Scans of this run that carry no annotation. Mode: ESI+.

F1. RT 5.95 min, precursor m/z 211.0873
211.0869  100
86.0723  15
98.0323  14
183.1017  6
114.0611  5
138.0870  4
154.0379  4
155.0388  3
155.1078  2
87.0698  2
127.0535  2
140.1117  2
82.0406  1
193.0794  1
108.9978  1
112.0466  1
153.0226  1
184.0905  1
194.1134  1
194.0685  1
156.0480  1
167.1082  1

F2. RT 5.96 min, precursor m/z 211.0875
211.0873  100
86.0719  18
154.0315  7
98.0330  6
183.1010  4
114.0618  4
155.1119  3
158.9848  1
121.0334  1
138.0878  1
184.1012  1
205.0778  1
141.0625  1
167.1104  1
176.0389  1
194.0577  1
189.0336  1
84.9347  1
137.0331  1
169.0327  1
97.0361  1
127.0534  1

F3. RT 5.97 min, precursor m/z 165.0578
165.0571  100
120.0476  33
121.0484  14
122.0516  11
123.0346  10
146.0403  9
93.0443  7
96.0544  6
134.9265  6
135.0566  6
137.0688  6
105.0413  6
102.9413  5
123.0557  5
125.0376  5
123.0703  5
125.9297  5
145.9866  5
138.0340  4
105.0137  4

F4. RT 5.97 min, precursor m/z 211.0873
211.0871  100
86.0718  16
98.0325  8
183.1002  7
154.0333  6
114.0608  4
87.0761  3
155.1111  2
152.0310  2
99.0348  2
153.0262  2
137.0381  1
185.1125  1
127.0532  1
138.0882  1
156.1095  1
140.1010  1
150.0837  1
135.0843  1
97.0474  1
80.0273  1
86.0444  1

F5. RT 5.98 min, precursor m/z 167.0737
167.0737  100
120.0468  42
139.0861  20
121.0507  14
141.0651  13
140.0264  10
125.9508  7
83.0395  6
139.0091  6
133.0505  5
149.0300  5
161.9601  5
125.0401  5
131.0234  5
149.0914  5
148.0658  5
137.0782  5
81.0487  4
103.0296  4
149.0719  4
152.0839  3

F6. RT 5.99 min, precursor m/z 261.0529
261.0538  100
136.0390  18
107.0181  14
86.0737  10
155.0423  10
233.0675  10
248.0774  8
231.0870  7
111.9932  7
130.0257  6
215.9084  6
234.0689  6
238.8958  6
223.0614  5
229.0666  5
259.0835  5
106.9091  5
144.0374  5
114.0434  5
126.0485  5
188.0869  5
84.0543  5

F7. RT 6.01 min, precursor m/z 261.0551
136.0373  100
154.0333  55
156.0382  47
86.0723  38
219.0479  37
107.0146  25
233.0671  21
191.0255  20
120.9918  19
108.0215  18
110.0430  18
114.0476  17
138.0409  17
142.9303  17
157.0896  17
231.9185  17
164.0175  15
215.0621  15
84.0549  15
113.0357  15
235.0538  15
242.8639  15

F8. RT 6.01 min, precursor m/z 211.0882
211.0876  100
86.0718  16
98.0324  10
114.0619  5
154.0310  5
138.0926  3
183.1019  3
127.0475  2
87.0769  2
194.0632  2
132.0478  1
195.0332  1
170.0171  1
155.1071  1
126.0907  1
155.0005  1
164.0260  1
166.0403  1
139.0470  1
148.9762  1
195.0799  1
155.0338  1

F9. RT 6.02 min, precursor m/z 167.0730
120.0491  100
84.9328  29
139.0837  17
122.0408  17
148.0359  16
123.0549  15
143.9569  14
107.0251  11
137.0321  10
140.1046  10
151.0658  10
152.0081  10
102.9418  9
131.0140  9
148.9722  9
124.0546  8
137.0684  8
125.9482  8
161.9593  8
138.0390  7
119.0342  6
98.0692  6

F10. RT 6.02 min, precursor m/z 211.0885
211.0888  100
86.0721  15
183.1004  11
98.0339  8
138.0901  7
154.0331  6
114.0602  3
120.0491  3
139.0958  3
166.0383  3
87.0772  2
192.0500  2
194.0647  2
154.0683  1
100.0501  1
150.0835  1
84.0572  1
207.0228  1
129.0699  1
161.9655  1
169.0396  1
150.0138  1

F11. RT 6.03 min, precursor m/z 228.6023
105.0404  100
116.0384  83
86.0720  78
129.0662  66
84.0579  62
181.0510  17
157.0947  12
101.0835  12
85.0604  9
211.0576  8
145.0040  7
184.1041  7
197.1092  6
124.0539  6
156.0385  6
116.9258  6
153.0964  6
102.0812  5
116.0052  5
130.0493  5
183.1037  5
210.1047  5

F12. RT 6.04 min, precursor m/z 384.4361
363.0848  100
110.0418  100
315.0710  47
217.0624  41
266.0550  37
84.0204  30
155.0494  26
296.0800  25
101.0426  15
349.0880  15
86.0718  15
378.4348  14
199.0521  12
314.0822  12
378.7686  12
176.0359  11
183.1030  11
249.0282  10
207.0646  10
237.0659  9
181.0513  9
209.0400  9

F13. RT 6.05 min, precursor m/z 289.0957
84.0567  100
129.0674  72
110.0417  64
136.0383  51
182.0320  38
183.0992  36
279.0604  30
251.0808  29
116.0384  27
182.0842  25
223.0959  23
119.0142  20
281.1239  18
86.0737  17
150.0684  15
178.0879  15
101.0813  15
280.0959  15
143.0801  14
181.0793  14
256.0968  14
183.0593  13

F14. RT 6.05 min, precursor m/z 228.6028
105.0416  100
84.0574  78
116.0388  71
129.0673  65
86.0720  58
181.0496  45
211.0523  22
125.0363  21
158.0837  18
197.1107  17
183.0648  15
200.1242  12
169.0540  11
190.0891  11
103.0234  10
101.0820  9
130.0211  8
117.0433  8
156.0344  8
183.1017  7
227.0506  7
212.0634  7

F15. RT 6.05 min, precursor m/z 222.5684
130.0145  100
173.0816  68
86.0724  59
84.0596  42
221.0321  36
115.0586  24
84.0208  23
177.0555  17
201.0754  17
177.0899  16
107.0203  16
110.0462  15
193.0475  14
189.0858  13
164.0289  13
179.0587  12
121.0391  12
122.9233  11
159.0488  11
207.0917  11
126.0635  10
121.0140  10

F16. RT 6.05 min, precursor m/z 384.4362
110.0425  100
363.0811  99
217.0626  56
315.0704  46
86.0730  38
296.0832  37
84.0214  35
266.0526  31
259.0637  27
155.0543  27
183.1033  24
101.0445  23
378.4369  23
270.7472  22
249.0279  18
235.0559  16
349.0899  16
314.0847  14
221.0455  14
199.0540  13
364.0818  11
215.0857  11

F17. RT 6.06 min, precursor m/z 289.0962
84.0579  100
116.0396  82
136.0402  70
110.0429  53
223.0951  41
182.0335  40
129.0689  39
86.0736  30
165.0097  30
279.0602  26
281.1291  25
251.0840  23
101.0785  21
85.0620  20
252.0890  18
183.1079  17
256.0993  17
271.1467  17
181.0860  15
155.0797  14
172.1021  11
119.0188  10

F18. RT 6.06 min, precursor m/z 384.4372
363.0825  100
110.0393  81
315.0688  42
86.0725  40
266.0512  38
249.0344  29
217.0631  29
221.0441  29
270.7480  24
296.0845  23
84.0220  22
183.1015  22
155.0529  21
364.0840  18
301.0711  17
184.1011  16
181.0483  16
207.0661  15
176.0395  15
271.0862  15
314.0890  15
252.1012  14

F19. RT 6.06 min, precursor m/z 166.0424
120.0472  100
122.0512  25
166.0394  25
103.0283  15
102.9415  14
131.0094  12
161.9731  12
136.0571  10
143.9562  8
147.0567  8
119.0338  8
133.0408  7
134.0440  7
138.0408  7
139.0838  7
84.9353  6
150.0523  6
121.0478  6
124.0508  6
125.0393  5
139.0476  5

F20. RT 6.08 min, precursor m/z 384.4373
363.0836  100
110.0409  87
378.4352  56
315.0712  51
86.0734  50
296.0836  49
266.0512  40
155.0475  38
259.0676  35
101.0436  32
314.0891  28
217.0626  26
84.0183  25
183.1057  24
84.0566  24
215.0833  24
237.0608  23
199.0585  23
364.0728  22
270.7433  19
304.0887  17
249.0271  16

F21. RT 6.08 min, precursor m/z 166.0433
120.0486  100
166.0411  28
143.9583  14
121.0532  14
114.9994  13
125.0371  12
149.0188  11
124.0525  10
149.0651  10
131.0217  9
83.0363  7
110.0533  7
139.9962  7
84.9350  6
139.0847  6
139.0036  5

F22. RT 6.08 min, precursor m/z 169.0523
169.0524  100
98.0301  22
141.0655  20
133.0051  11
135.9889  10
139.0606  9
151.0444  7
126.0552  6
84.9366  6
86.0706  6
150.0196  6
126.0222  5
98.0082  5
167.0393  5

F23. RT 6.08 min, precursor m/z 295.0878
86.0729  100
120.0505  23
129.0662  18
231.0804  13
97.0732  12
293.1076  12
148.0355  11
95.0605  11
167.0112  11
283.1104  11
107.0200  10
124.0127  10
138.0186  10
180.0220  10
200.0697  10
251.0160  10
261.0956  10
123.0155  10
277.1974  10
91.0276  10
122.0396  10
229.0149  10

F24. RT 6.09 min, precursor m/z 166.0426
120.0485  100
84.9345  29
149.0332  25
152.0169  23
122.0526  23
137.0698  22
143.9553  21
161.9651  21
121.0504  20
124.0529  19
139.0858  17
138.9175  12
120.0254  10
102.9455  10
125.0380  10
122.0041  9
123.0580  9
123.9895  9
124.0133  9
149.0674  9
147.0503  8
135.0550  7

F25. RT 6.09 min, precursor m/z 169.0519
169.0508  100
166.0294  14
166.0017  14
123.0404  12
96.0558  10
131.9534  10
147.0116  9
143.0802  9
152.0263  9
135.0598  8
113.0770  6
100.0138  6
132.0456  4

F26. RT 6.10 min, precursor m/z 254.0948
254.0939  100
195.0594  80
120.0523  30
167.0749  29
251.0798  28
125.0367  26
175.1156  23
110.0321  20
166.0540  18
236.1032  16
244.1017  16
86.0713  15
217.0352  15
129.0682  13
237.0489  12
159.9247  11
111.0544  10
139.0882  10
147.9497  10
219.8241  10
81.0441  9
181.9493  9

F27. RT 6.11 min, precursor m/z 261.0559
261.0573  100
136.0402  64
86.0723  32
129.0683  26
201.0710  16
126.0226  14
166.0443  13
107.0212  12
125.0367  12
113.0439  12
128.0737  12
213.9477  12
120.0527  11
201.0176  11
210.0465  10
185.0855  10
242.8103  10
200.9925  10
97.0762  9
108.0228  9
156.0197  9
217.0386  9

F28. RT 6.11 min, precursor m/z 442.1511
230.0543  100
244.0640  27
231.0588  15
86.0728  13
213.0338  11
185.1182  7
442.1545  6
154.0864  6
133.0246  6

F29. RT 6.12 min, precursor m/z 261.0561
261.0566  100
86.0738  24
157.0934  15
136.0414  15
129.0688  14
244.1029  11
110.0236  11
251.8437  10
94.0492  10
128.0186  10
250.0336  8
107.0211  8
113.9995  8
136.0212  8
195.9141  8
233.0655  8
159.0165  8
184.0159  8
207.0609  8
114.0415  7
156.8550  7
190.0286  7

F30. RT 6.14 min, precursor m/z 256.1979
256.1974  100
102.0634  11
88.0477  10
167.0838  6
130.0854  5
253.0692  5
221.0959  5
97.0726  4
109.0741  4
120.0465  4
195.0641  4
111.0464  4
100.0512  4
144.0402  4
195.0976  3
231.8456  3
170.0921  3
144.0878  3
84.0579  3
240.1097  3
231.9435  2

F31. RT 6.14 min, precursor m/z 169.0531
169.0519  100
141.0661  15
124.0538  13
124.0226  12
151.0502  9
98.0336  9
135.0574  6
147.9512  6

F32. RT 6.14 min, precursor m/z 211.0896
211.0886  100
86.0733  15
98.0325  12
183.1027  9
114.0592  7
154.0313  6
155.1134  3
87.0752  3
140.1076  3
138.0906  3
137.0592  2
114.0077  2
79.0327  2
109.0540  2
115.0653  2
122.0278  2
127.0572  2
167.1122  2
123.0201  1
195.0302  1
85.0574  1
94.0423  1

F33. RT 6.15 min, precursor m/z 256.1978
256.1974  100
251.0910  23
126.0467  14
110.0439  14
88.0527  13
109.0797  12
133.0426  12
225.0670  12
85.0422  11
144.0658  11
210.0392  11
183.1076  10
166.0543  9
97.0378  9
128.0296  9
195.0159  9
201.0804  9
229.0173  9
185.0516  8
233.8374  8
220.9662  8
184.0246  7

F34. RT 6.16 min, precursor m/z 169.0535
169.0554  100
139.0497  12
98.0647  9
166.0316  9
132.0077  8
140.0896  8
99.0272  7
122.0540  6
120.0493  6
126.0346  6
150.0718  3

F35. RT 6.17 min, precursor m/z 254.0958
254.0952  100
195.0661  32
167.0766  20
241.0629  19
237.0763  17
250.0754  16
125.0382  15
233.0752  15
180.0402  13
247.7339  13
177.0814  12
150.0587  12
190.0741  11
140.1060  11
193.0836  10
245.0998  10
86.0721  10
110.0424  10
120.0482  10
194.0702  10
120.0325  9
170.0573  9

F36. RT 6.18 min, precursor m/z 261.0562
261.0583  100
157.0933  82
86.0737  78
129.0676  60
244.1109  41
110.0417  40
136.0406  32
107.0217  28
84.0222  27
125.0327  27
84.0592  24
258.0988  21
98.0343  19
155.0463  19
127.0601  19
156.0399  19
123.0247  17
126.0590  16
219.0852  15
130.0179  14
190.0276  14
197.0941  14

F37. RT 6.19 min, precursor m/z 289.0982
84.0578  100
136.0420  98
129.0683  65
110.0429  63
86.0746  57
251.0896  50
183.1002  47
182.0338  47
155.0751  41
223.1006  40
116.0409  38
281.1223  36
101.0796  29
279.0612  28
271.1406  26
181.0853  25
165.0113  21
84.0237  19
178.0787  17
85.0613  15
256.0991  15
282.1143  15

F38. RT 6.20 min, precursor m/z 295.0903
86.0734  100
295.0890  14
182.0333  11
136.0401  9
84.0578  7
122.0397  5
110.0420  5
87.0758  4
116.0377  4

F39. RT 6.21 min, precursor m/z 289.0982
136.0403  100
84.0581  83
110.0418  50
116.0401  48
129.0685  45
251.0856  40
223.1007  37
86.0742  36
281.1290  26
182.0359  21
181.0834  20
280.0680  20
165.0121  18
183.0958  13
279.0626  12
172.1012  12
107.0294  12
269.1201  11
260.0900  10
228.0826  10
256.1013  10
178.0826  9

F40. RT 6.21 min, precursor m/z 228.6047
105.0423  100
86.0730  72
116.0401  58
129.0690  42
181.0537  26
84.0586  19
183.1027  18
211.0576  12
125.0359  11
87.0774  10
101.0804  10
156.0419  10
197.1174  9
85.0628  8
130.0704  7
169.0519  7
130.0264  6
150.9195  6
167.0772  6
190.0867  6
105.0184  5
118.0155  5

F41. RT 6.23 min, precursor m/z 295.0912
86.0732  100
295.0871  31
165.0107  14
120.0508  9
231.0608  8
236.0354  8
116.0373  7
259.0393  7
245.0423  6
81.0120  6
99.0195  6
171.0215  6
110.0443  6
189.0278  6
267.0760  6
273.0945  6
113.0080  5
122.0401  5
256.7115  5
290.0749  5
171.0708  5
178.0874  5

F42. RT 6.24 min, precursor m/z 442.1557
230.0558  100
244.0677  32
86.0735  12
231.0602  9
185.1213  6
213.0342  5
213.1041  4

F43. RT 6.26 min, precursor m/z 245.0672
245.0667  100
181.0503  62
120.0492  42
154.0327  29
121.0510  18
212.0948  15
86.0708  14
129.0771  12
217.0799  12
128.0577  11
239.8607  11
230.0876  11
220.0432  9
241.0580  9
98.0381  8
124.0366  8
173.0675  8
129.0367  8
135.9569  8
203.0902  8
132.0207  8
158.0484  8

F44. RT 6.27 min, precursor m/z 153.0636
153.0633  100
135.0599  25
123.0586  15
110.0287  6
148.9413  6
121.0363  5
119.9426  4
110.0063  3

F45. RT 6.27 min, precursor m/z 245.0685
245.0713  100
120.0472  70
182.0551  40
212.0901  26
181.0517  16
207.9458  13
203.0778  13
231.0667  13
238.8586  12
79.0224  12
110.0348  11
121.0547  11
165.0298  11
200.9475  11
175.0402  10
202.0797  10
162.0387  10
95.0244  9
206.0794  9
219.0548  9
226.1019  9
113.0044  9

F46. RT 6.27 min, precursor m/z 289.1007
110.0428  100
116.0405  83
251.0889  55
129.0676  31
178.0884  29
260.0867  26
182.0410  23
181.0891  19
86.0755  17
252.0885  16
179.0760  15
281.1306  15
223.1062  14
184.0375  13
92.0356  12
183.1008  12
117.0465  12
217.0941  12
184.0950  11
193.0971  11
87.0752  10
160.9325  10

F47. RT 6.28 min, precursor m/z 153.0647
153.0644  100
123.0589  11
135.0494  7
107.0353  5
80.0113  4
124.0316  4
134.0212  4
138.9411  4
110.0539  3
108.9356  3
121.0416  3
92.8805  3
136.0588  2

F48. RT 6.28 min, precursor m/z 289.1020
110.0433  100
116.0401  56
251.0874  43
86.0765  22
136.0422  21
223.1004  19
129.0681  14
200.0928  13
224.0950  13
150.0682  12
84.0586  11
272.1483  11
281.1255  11
170.0570  11
183.1020  11
234.0704  10
209.1031  9
87.0768  9
171.0747  9
210.9517  9
213.1090  9
144.9214  9

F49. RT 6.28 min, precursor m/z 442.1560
230.0572  100
244.0695  40
86.0743  14
213.0347  8
185.1203  8
231.0587  8
147.0376  4
130.0190  4

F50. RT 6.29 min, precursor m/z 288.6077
110.0426  100
116.0406  93
251.0885  62
86.0764  40
178.0912  34
136.0430  34
223.1016  33
129.0695  17
101.0810  14
165.0139  13
252.0944  13
240.0808  11
80.9281  11
84.0570  10
155.0525  10
181.0823  10
248.0615  9
165.0647  9
182.0316  9
236.1277  9
142.0631  8
175.0773  8

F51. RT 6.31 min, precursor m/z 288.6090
116.0411  100
110.0435  66
251.0891  30
223.0987  23
86.0723  17
84.0594  14
280.0522  14
136.0460  14
279.0710  11
129.0686  10
120.0246  9
161.0578  7
163.0461  7
282.1086  7
190.0625  7
86.0289  7
178.0837  7
155.0810  6
137.0439  6
247.0164  6
120.9922  6
148.0825  6

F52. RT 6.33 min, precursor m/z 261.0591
261.0584  100
136.0482  22
108.0240  18
91.0294  16
147.0007  15
154.0361  15
107.0246  15
98.0362  14
136.0256  14
110.0481  13
188.0652  13
155.0465  12
220.8146  12
221.0727  12
95.0338  11
170.0518  11
147.0415  11
193.9614  10
137.0389  10
245.0650  10
243.0305  8
167.0750  8

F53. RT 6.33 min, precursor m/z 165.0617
165.0619  100
120.0493  87
84.9374  21
109.0265  11
125.0394  11
131.0055  11
148.0498  10
124.0486  9
135.0541  8
79.0360  8
123.0587  8
130.9650  8

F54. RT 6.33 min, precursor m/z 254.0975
254.0997  100
195.0671  90
86.0742  27
110.0382  19
251.0870  19
122.0612  15
132.0004  15
84.0205  15
154.0376  15
98.0345  14
209.0299  12
245.9174  12
167.0886  11
213.8564  11
239.1195  11
158.9506  10
194.0840  10
138.0841  9
162.0197  9
209.1140  9
250.1045  9
137.0370  8

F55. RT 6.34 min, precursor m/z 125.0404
125.0403  100
115.9373  18
111.9688  13

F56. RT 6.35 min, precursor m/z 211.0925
211.0920  100
86.0743  14
138.0923  7
98.0353  5
155.1127  4
185.1193  3
154.0349  3
184.1086  2
166.0827  2
114.0660  2
171.0750  2
183.0998  2
87.0763  1
108.0528  1
153.0257  1
194.0715  1
125.9538  1
111.9918  1
155.0107  1
111.0637  1
147.0309  1
115.0667  1

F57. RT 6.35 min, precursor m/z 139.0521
139.0520  100
121.0466  27
109.0468  11
136.0218  4
110.0512  4
95.0353  4
96.0411  3
120.0165  3
122.0485  3
116.9439  2

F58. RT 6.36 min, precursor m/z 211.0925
211.0934  100
86.0732  14
98.0353  12
183.1057  10
114.0610  4
154.0332  3
139.0987  2
138.0933  2
155.0371  1
156.1148  1
193.0771  1
112.0780  1
127.0572  1
171.0706  1
99.0383  1
178.9552  1
209.0714  1
139.0410  1
142.9631  1
110.0442  1
155.1117  1
163.0488  1

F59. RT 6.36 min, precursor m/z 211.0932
211.0927  100
86.0744  21
98.0373  10
154.0350  8
183.1035  6
138.0964  3
110.0414  3
155.1231  2
127.0532  2
87.0797  2
112.0875  2
165.0666  2
175.0788  2
137.0377  2
114.0653  1
184.0792  1
140.1114  1
99.0271  1
153.0239  1
168.1013  1
194.0637  1
113.0856  1

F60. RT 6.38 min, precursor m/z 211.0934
211.0938  100
86.0742  19
183.1055  13
98.0347  7
154.0364  6
138.0941  4
185.1232  3
167.1152  3
87.0776  3
155.1178  3
155.0444  2
165.0969  1
152.0284  1
109.0751  1
193.0850  1
194.0644  1
139.0736  1
122.0401  1
141.9136  1
153.0327  1
121.0264  1
169.0592  1

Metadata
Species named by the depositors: Escherichia coli
Mass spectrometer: maXis 4G
Extract: solid-phase extraction, methanol eluate
Medium: tryptic soy broth
Material: culture supernatant
Project: AMG Bloom Attack
